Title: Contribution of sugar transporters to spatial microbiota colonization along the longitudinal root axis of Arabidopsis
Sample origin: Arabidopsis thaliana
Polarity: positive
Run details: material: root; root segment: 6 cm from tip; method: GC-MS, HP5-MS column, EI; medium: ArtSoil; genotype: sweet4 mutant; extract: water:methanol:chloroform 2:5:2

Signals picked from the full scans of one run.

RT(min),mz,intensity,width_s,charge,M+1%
15.63,158.0,1.3e3,2,-,-
15.63,190.0,1.3e3,2,-,-
15.64,169.0,4.7e3,2,-,-
15.64,331.1,3.1e3,2,-,-
15.64,162.0,1.5e3,2,-,-
15.70,282.1,1.9e3,2,-,-
15.70,305.1,6.8e3,2,1,33
15.70,333.1,6.0e3,2,1,32
15.70,292.1,5.9e3,2,-,-
15.70,319.1,5.6e3,2,1,31
15.70,277.1,1.5e3,3,-,-
15.70,359.1,1.4e3,2,-,-
15.70,307.1,2.3e3,3,-,-
15.70,293.1,2.2e3,2,-,-
15.71,318.1,1.6e3,2,-,-
15.72,201.1,2.2e3,3,-,-
15.73,206.0,2.3e3,3,-,-
15.73,204.1,5.0e3,4,-,-
15.73,234.0,4.1e3,2,1,18
15.74,264.0,2.3e3,2,-,-
15.74,220.0,1.7e3,3,-,-
15.79,144.0,1.9e3,2,-,-
15.79,232.0,1.7e3,2,-,-
15.87,289.1,1.4e3,2,-,-
15.87,156.0,3.4e3,2,-,-
15.88,354.1,1.8e3,2,1,39
15.92,333.1,2.7e3,2,-,-
15.92,292.1,1.4e3,2,-,-
15.94,100.0,1.0e4,3,-,-
15.94,359.1,5.1e3,2,1,30
15.94,99.0,2.1e3,13,-,-
15.94,374.1,4.3e3,2,1,32
15.94,116.0,3.2e3,4,-,-
15.94,173.0,3.0e3,3,-,-
15.99,156.0,2.4e3,3,-,-
15.99,211.0,1.4e3,2,-,-
16.00,257.1,7.7e3,3,-,-
16.00,233.1,4.5e3,8,-,-
16.00,171.0,4.5e3,4,-,-
16.00,232.1,4.4e3,2,-,-
16.00,115.0,3.9e3,4,-,-
16.00,128.0,3.4e3,2,-,-
16.00,89.0,3.2e3,4,-,-
16.00,102.0,3.0e3,2,-,-
16.00,184.0,2.6e3,4,-,-
16.00,199.0,2.0e3,2,-,-
16.00,200.0,1.9e3,2,-,-
16.00,201.0,1.8e3,2,-,-
16.00,234.0,1.6e3,4,-,-
16.00,214.0,1.6e3,2,-,-
16.00,90.0,1.3e3,4,-,-
16.00,227.0,1.0e4,2,1,23
16.00,130.0,8.4e3,2,-,-
16.00,186.0,7.0e3,2,-,-
16.00,202.0,6.6e3,2,-,-
16.00,158.0,4.8e3,2,-,-
16.00,213.1,4.7e3,2,-,-
16.00,84.0,4.5e3,2,-,-
16.00,132.0,4.0e3,3,-,-
16.00,142.0,3.2e3,3,-,-
16.00,185.0,3.2e3,2,-,-
16.00,170.0,3.0e3,2,-,-
16.00,188.0,2.9e3,3,-,-
16.00,172.0,2.6e3,2,-,-
16.00,216.1,2.6e3,3,-,-
16.00,174.0,2.3e3,2,-,-
16.00,241.0,1.9e3,2,-,-
16.00,141.0,1.7e3,11,-,-
16.00,88.0,1.5e3,2,-,-
16.00,144.0,2.0e3,3,-,-
16.00,225.0,1.6e3,2,-,-
16.01,85.0,2.4e3,3,-,-
16.01,437.2,8.4e3,11,-,-
16.01,71.0,2.6e3,3,-,-
16.02,152.9,1.6e3,3,-,-
16.02,187.0,9.4e3,2,-,-
16.02,438.2,3.7e3,10,-,-
16.03,439.2,2.1e3,9,-,-
16.03,299.0,1.8e3,2,-,-
16.03,303.1,1.6e3,9,-,-
16.04,146.1,3.5e3,2,-,-
16.05,308.2,8.9e3,3,-,-
16.05,309.1,3.5e3,5,1,34
16.05,292.1,1.6e3,6,-,-
16.07,264.0,1.5e3,5,-,-
16.07,93.0,1.4e3,14,-,-
16.07,335.1,1.5e3,5,-,-
16.07,265.0,1.4e3,6,-,-
16.08,277.1,5.9e3,5,1,30
16.08,91.0,5.3e3,8,-,-
16.08,324.1,3.8e3,4,1,30
16.08,273.1,5.2e3,4,-,-
16.08,104.0,4.6e3,5,-,-
16.08,263.1,3.5e3,5,-,-
16.08,105.0,3.2e3,10,-,-
16.08,262.1,7.9e3,5,-,-
16.08,119.0,5.7e3,6,-,-
16.08,291.1,4.7e3,5,-,-
16.08,248.0,4.0e3,5,-,-
16.08,250.0,2.7e3,4,-,-
16.08,150.0,2.3e3,14,-,-
16.08,466.2,2.0e3,4,1,46
16.09,323.1,6.6e3,4,-,-
16.09,306.1,6.1e3,5,-,-
16.09,261.1,4.9e3,7,-,-
16.09,351.1,4.5e3,4,-,-
16.09,215.0,2.9e3,11,-,-
16.09,334.1,2.8e3,5,-,-
16.09,347.1,2.3e3,9,-,-
16.09,352.1,2.0e3,4,-,-
16.09,318.1,1.8e3,4,-,-
16.09,264.1,1.6e3,2,-,-
16.09,145.0,3.2e3,4,-,-
16.09,255.0,2.2e3,5,-,-
16.09,317.1,2.1e3,3,-,-
16.09,377.1,1.6e3,3,-,-
16.09,251.0,1.5e3,4,-,-
16.09,376.1,1.4e3,4,-,-
16.09,274.0,1.3e3,6,-,-
16.09,249.0,7.7e3,5,-,-
16.09,101.0,4.5e3,8,-,-
16.09,287.0,2.7e3,4,-,-
16.09,111.0,1.4e3,10,-,-
16.10,206.1,1.1e4,5,-,-
16.10,321.1,6.6e3,5,-,-
16.10,72.1,4.0e3,2,-,-
16.10,175.0,2.5e3,7,-,-
16.10,113.0,2.1e3,9,-,-
16.10,327.1,1.5e3,3,-,-
16.10,109.0,1.4e3,3,-,-
16.10,331.1,1.2e4,4,-,-
16.10,305.1,1.1e4,4,-,-
16.10,157.0,8.4e3,4,-,-
16.10,229.1,7.3e3,4,-,-
16.10,332.1,5.4e3,3,-,-
16.10,230.1,3.7e3,8,-,-
16.10,345.1,3.6e3,5,-,-
16.10,190.0,3.5e3,5,-,-
16.10,247.0,3.0e3,4,-,-
16.10,177.0,2.6e3,3,-,-
16.10,222.0,2.3e3,3,-,-
16.10,161.0,2.2e3,5,-,-
16.10,183.0,1.6e3,4,-,-
16.10,346.1,1.5e3,5,-,-
16.10,231.1,9.3e3,2,-,-
16.10,220.1,7.0e3,2,-,-
16.10,221.0,6.9e3,5,-,-
16.10,143.0,6.9e3,4,-,-
16.10,163.0,6.4e3,3,1,19
16.10,203.1,5.4e3,2,-,-
16.10,333.1,3.2e3,3,-,-
16.10,155.0,3.2e3,3,-,-
16.10,451.2,2.5e3,2,1,36
16.10,106.0,2.4e3,11,-,-
16.10,241.0,2.0e3,2,-,-
16.10,246.0,1.8e3,3,-,-
16.10,453.2,1.7e3,3,-,-
16.10,151.0,1.3e3,9,-,-
16.10,81.0,2.4e3,4,-,-
16.10,293.1,1.8e3,4,-,-
16.10,227.0,1.5e3,2,-,-
16.15,289.0,1.3e3,2,-,-
16.15,288.0,1.7e3,1,-,-
16.16,327.2,1.6e3,2,-,-
16.20,184.0,2.3e3,2,-,-
16.23,322.1,1.8e3,2,-,-
16.23,245.0,1.7e3,3,-,-
16.24,321.1,7.3e3,2,-,-
16.24,441.2,5.1e3,2,1,39
16.24,177.0,3.3e3,2,-,-
16.24,419.2,3.1e3,2,-,-
16.24,135.0,2.7e3,3,-,-
16.24,382.1,1.8e3,2,-,-
16.24,344.1,1.8e3,2,-,-
16.24,155.0,1.3e3,4,-,-
16.24,205.1,1.1e4,3,-,-
16.24,393.2,9.7e3,2,1,39
16.24,507.3,6.9e3,2,-,-
16.24,189.0,6.2e3,2,-,-
16.24,143.0,5.1e3,2,1,18
16.24,206.1,4.5e3,3,-,-
16.24,456.2,4.3e3,2,1,48
16.24,243.1,4.0e3,2,-,-
16.24,190.0,3.7e3,2,-,-
16.24,230.1,3.7e3,2,-,-
16.24,161.0,3.7e3,2,1,19
16.24,203.0,3.4e3,2,-,-
16.24,157.0,3.3e3,2,-,-
16.24,215.0,2.7e3,2,-,-
16.24,231.0,2.5e3,2,-,-
16.24,317.1,2.1e3,2,-,-
16.24,175.0,1.6e3,2,-,-
16.24,162.9,1.6e3,2,-,-
16.24,331.1,1.5e3,3,-,-
16.24,406.1,1.5e3,2,-,-
16.24,293.1,8.0e3,2,1,25
16.24,343.1,4.4e3,2,-,-
16.24,508.3,3.8e3,2,-,-
16.24,304.2,2.8e3,2,-,-
16.24,81.0,1.9e3,4,-,-
